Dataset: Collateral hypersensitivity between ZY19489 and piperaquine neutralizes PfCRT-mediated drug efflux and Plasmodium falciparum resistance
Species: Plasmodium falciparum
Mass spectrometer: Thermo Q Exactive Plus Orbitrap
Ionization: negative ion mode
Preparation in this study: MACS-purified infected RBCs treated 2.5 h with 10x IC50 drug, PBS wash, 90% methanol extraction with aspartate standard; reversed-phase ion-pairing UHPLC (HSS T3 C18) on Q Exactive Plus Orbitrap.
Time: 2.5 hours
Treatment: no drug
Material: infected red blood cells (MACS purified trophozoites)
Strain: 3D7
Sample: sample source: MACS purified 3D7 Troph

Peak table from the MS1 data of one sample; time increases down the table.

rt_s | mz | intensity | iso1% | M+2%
1173 | 364.282 | 5.9e4 | - | -
1173 | 678.472 | 5.7e4 | - | -
1173 | 543.292 | 5.6e4 | - | -
1174 | 415.319 | 5.2e5 | - | -
1174 | 471.293 | 3.3e5 | - | -
1174 | 501.278 | 2.4e5 | 26 | -
1174 | 386.329 | 2.4e5 | - | -
1174 | 500.282 | 2.1e5 | - | -
1174 | 463.250 | 2.0e5 | - | -
1174 | 668.488 | 1.8e5 | 42 | -
1174 | 666.472 | 1.7e5 | 50 | -
1174 | 362.285 | 1.6e5 | - | -
1174 | 576.404 | 1.6e5 | - | -
1174 | 609.523 | 1.5e5 | 36 | -
1174 | 716.537 | 1.3e5 | - | -
1174 | 757.512 | 1.3e5 | 53 | -
1174 | 583.507 | 1.2e5 | - | -
1174 | 665.525 | 1.2e5 | - | -
1174 | 402.342 | 1.1e5 | - | -
1174 | 716.558 | 1.1e5 | - | -
1174 | 487.302 | 1.1e5 | - | -
1174 | 594.414 | 1.1e5 | - | -
1174 | 372.313 | 1.0e5 | - | -
1174 | 553.460 | 8.0e4 | - | -
1174 | 356.318 | 7.1e4 | - | -
1174 | 649.493 | 6.1e4 | - | -
1174 | 357.277 | 5.1e5 | 17 | -
1174 | 295.240 | 3.5e5 | 21 | -
1174 | 467.187 | 3.0e5 | - | -
1174 | 403.238 | 2.9e5 | - | -
1174 | 408.311 | 2.7e5 | 28 | -
1174 | 338.235 | 2.5e5 | 21 | -
1174 | 543.226 | 2.3e5 | - | -
1174 | 430.257 | 1.8e5 | - | -
1174 | 634.482 | 1.7e5 | - | -
1174 | 429.279 | 1.5e5 | - | -
1174 | 690.509 | 1.3e5 | - | -
1174 | 624.461 | 1.3e5 | - | -
1174 | 441.407 | 1.3e5 | - | -
1174 | 694.576 | 1.2e5 | - | -
1174 | 544.288 | 1.2e5 | - | -
1174 | 782.712 | 1.1e5 | 101 | -
1174 | 431.314 | 1.0e5 | - | -
1174 | 665.488 | 9.0e4 | - | -
1174 | 405.235 | 9.0e4 | - | -
1174 | 333.232 | 8.8e4 | - | -
1174 | 366.258 | 8.8e4 | - | -
1174 | 361.222 | 8.8e4 | - | -
1174 | 368.276 | 8.4e4 | - | -
1174 | 649.555 | 7.9e4 | - | -
1174 | 555.476 | 7.5e4 | - | -
1174 | 718.504 | 6.9e4 | - | -
1174 | 691.503 | 6.8e4 | - | -
1174 | 680.597 | 6.4e4 | - | -
1174 | 507.256 | 6.0e4 | - | -
1175 | 662.586 | 5.2e5 | 40 | -
1175 | 730.504 | 4.6e5 | 45 | -
1175 | 716.488 | 3.7e5 | 40 | -
1175 | 449.265 | 2.9e5 | - | -
1175 | 344.224 | 1.8e5 | - | -
1175 | 652.493 | 1.5e5 | 36 | -
1175 | 719.535 | 9.9e4 | - | -
1175 | 611.539 | 7.9e4 | - | -
1175 | 371.328 | 7.8e4 | - | -
1175 | 692.488 | 7.5e4 | - | -
1175 | 596.430 | 7.2e4 | - | -
1175 | 667.504 | 3.7e5 | 39 | -
1175 | 703.540 | 3.3e5 | 46 | -
1175 | 461.183 | 2.2e5 | - | -
1175 | 681.519 | 1.0e5 | - | -
1175 | 411.252 | 8.4e4 | - | -
1175 | 527.481 | 7.3e4 | - | -
1175 | 400.208 | 6.1e4 | - | -
1176 | 636.461 | 4.9e5 | 34 | -
1176 | 359.293 | 3.9e5 | 20 | -
1176 | 260.187 | 3.1e5 | - | -
1176 | 367.275 | 2.8e5 | - | -
1176 | 398.211 | 1.5e5 | - | -
1176 | 384.196 | 1.5e5 | - | -
1176 | 568.435 | 1.5e5 | - | -
1176 | 367.279 | 1.0e5 | - | -
1176 | 299.271 | 9.9e4 | - | -
1176 | 336.292 | 9.9e4 | - | -
1176 | 268.185 | 8.7e4 | - | -
1176 | 658.444 | 8.3e4 | - | -
1176 | 495.262 | 6.1e4 | - | -
1176 | 331.261 | 5.5e4 | - | -
1177 | 263.130 | 3.0e5 | 17 | -
1177 | 595.507 | 2.3e5 | 37 | -
1177 | 367.191 | 8.2e4 | - | -
1177 | 815.405 | 8.0e4 | - | -
1177 | 553.424 | 6.9e4 | - | -
1177 | 364.262 | 5.9e4 | - | -
1177 | 604.471 | 4.0e5 | 44 | -
1177 | 535.413 | 9.5e4 | - | -
1177 | 617.419 | 8.0e4 | - | -
1177 | 631.435 | 7.0e4 | - | -
1177 | 566.419 | 6.8e4 | - | -
1177 | 430.302 | 6.5e4 | - | -
1177 | 525.392 | 6.1e4 | - | -
